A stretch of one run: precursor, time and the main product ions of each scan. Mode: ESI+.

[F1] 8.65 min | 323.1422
323.147:100 277.147:31 263.126:14 252.893:24 240.898:25 240.861:21 235.130:31 205.089:17 84.958:16 55.052:20

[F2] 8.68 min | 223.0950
223.094:100 208.858:37 204.984:26 191.052:26 178.987:35 172.966:28 172.932:40 109.100:29 84.961:46 83.021:26

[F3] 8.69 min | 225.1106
225.109:100 206.978:24 192.939:71 192.903:27 180.909:54 174.961:21 164.974:71 115.071:32 112.966:52 84.961:58

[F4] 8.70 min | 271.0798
271.080:100 265.034:17 239.122:24 234.950:38 234.922:33 224.916:28 210.877:18 197.042:17 189.880:23 150.999:33

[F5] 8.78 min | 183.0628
165.930:81 160.978:63 150.986:51 150.963:63 136.931:87 133.026:41 126.010:54 118.919:80 100.955:60 92.993:100

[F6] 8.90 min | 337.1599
337.163:81 328.667:17 319.154:13 300.890:10 269.968:9 249.146:100 235.132:12 231.134:10 193.082:32 109.100:12

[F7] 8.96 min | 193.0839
146.974:32 140.924:49 132.986:28 127.949:30 116.962:67 116.930:42 100.969:34 84.959:100 58.063:27 55.003:29

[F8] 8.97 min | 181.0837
181.084:100 171.960:4 164.931:9 162.938:17 155.945:8 149.003:29 134.942:10 130.963:4 116.988:20 84.959:16

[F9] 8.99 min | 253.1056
253.105:34 234.945:33 206.956:35 202.962:68 195.101:31 193.087:61 190.946:40 188.917:40 174.947:33 84.959:100

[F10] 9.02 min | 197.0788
179.026:86 178.969:42 161.022:28 149.910:56 146.958:23 140.985:100 132.982:37 132.902:21 123.082:77 117.029:67

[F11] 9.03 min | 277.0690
258.959:37 233.954:49 226.904:100 224.906:33 217.042:39 187.882:31 181.986:28 139.008:52 108.959:35 84.960:46

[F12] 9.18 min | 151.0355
133.022:25 121.012:22 118.965:14 103.014:100 100.954:15 88.996:18 88.979:12 86.964:25 86.955:35 84.960:21

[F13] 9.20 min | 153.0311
123.022:29 122.968:24 121.006:73 105.011:62 103.001:33 102.958:27 90.996:23 89.999:24 88.951:100 84.960:22

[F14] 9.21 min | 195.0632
177.031:13 162.937:5 156.962:11 151.040:11 148.956:8 134.936:4 133.008:5 118.950:2 84.960:100 69.980:6

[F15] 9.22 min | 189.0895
167.118:100 158.933:53 149.925:70 146.957:51 143.040:62 142.934:50 140.978:72 140.937:53 70.066:58 56.966:54

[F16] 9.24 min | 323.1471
323.147:100 305.135:9 291.124:8 291.004:12 285.857:13 272.963:12 235.134:10 233.041:11 230.933:12 108.046:9

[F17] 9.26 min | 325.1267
325.128:100 314.152:5 307.900:3 306.935:3 293.994:4 293.059:3 292.927:2 292.855:5 291.908:2 291.097:2

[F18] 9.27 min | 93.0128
93.012:100 90.995:8 84.959:19 83.963:2 75.001:30 68.984:1 60.971:1 60.950:16

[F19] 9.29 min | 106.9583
105.070:11 95.015:10 89.017:23 84.961:9 77.019:29 75.002:100 74.930:90 60.987:7 60.952:5 59.007:67

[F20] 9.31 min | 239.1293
239.126:100 196.931:20 188.966:15 174.956:29 164.951:20 160.994:15 134.096:29 107.084:17 84.960:33 58.961:22

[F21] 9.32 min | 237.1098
237.110:91 204.883:44 192.939:50 190.940:59 172.985:31 172.938:100 170.855:38 160.898:45 84.962:33 83.011:33

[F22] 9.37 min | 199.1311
199.131:100 181.054:13 166.954:14 166.938:16 150.998:23 148.947:16 139.033:21 120.952:59 94.942:17 74.932:25

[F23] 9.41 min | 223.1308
223.127:100 205.160:67 204.918:36 191.047:93 186.974:40 177.074:57 172.954:39 172.931:37 111.042:29 84.961:25

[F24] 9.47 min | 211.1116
211.110:100 192.935:22 183.921:20 179.928:15 160.975:15 146.952:30 121.008:14 84.957:41 68.982:21 56.966:28

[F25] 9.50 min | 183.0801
139.042:41 138.975:53 136.934:100 120.941:57 112.988:54 109.080:42 106.952:54 86.958:52 84.963:40 83.011:41

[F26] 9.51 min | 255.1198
208.976:44 208.935:46 194.936:48 190.969:60 190.940:100 177.072:48 168.924:67 168.063:72 121.030:45 70.981:54

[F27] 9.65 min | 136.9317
136.931:100 134.940:8 129.004:6 122.938:14 119.008:16 118.919:10 106.975:11 106.945:12 105.011:9 90.947:7

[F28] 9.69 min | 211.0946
193.057:39 183.144:52 178.961:100 178.934:53 166.942:64 142.936:48 137.097:42 96.999:58 80.947:76 69.033:62

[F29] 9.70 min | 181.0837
151.025:6 145.004:9 126.968:16 121.005:14 116.933:30 93.073:15 88.954:14 84.960:100 79.053:5 51.939:8

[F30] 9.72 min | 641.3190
641.318:100 639.714:5 638.768:9 638.686:8 631.224:7 621.054:8 603.305:3 602.665:8 177.861:3 83.021:5

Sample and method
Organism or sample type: Mus musculus
Mass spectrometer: 6545 Q-TOF LC/MS
Preparation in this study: BALF extracted with chloroform-methanol-water (1:3:1); LC-MS/MS on Agilent 6545 Q-TOF, Poroshell 120 SB-C18 column (2.1 x 100 mm, 2.7 um), positive electrospray.
Sample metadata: treatment: IL-10 engineered extracellular vesicles; material: bronchoalveolar lavage fluid; latitude and longitude as deposited: 40.00 N, 83.02 W; extract: chloroform-methanol-water (1:3:1); health: ARDS (acute respiratory distress syndrome)
Dataset: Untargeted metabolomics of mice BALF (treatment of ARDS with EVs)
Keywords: BALF, Mouse, ARDS, Lung inflammation, Extracellular vesicles
Repository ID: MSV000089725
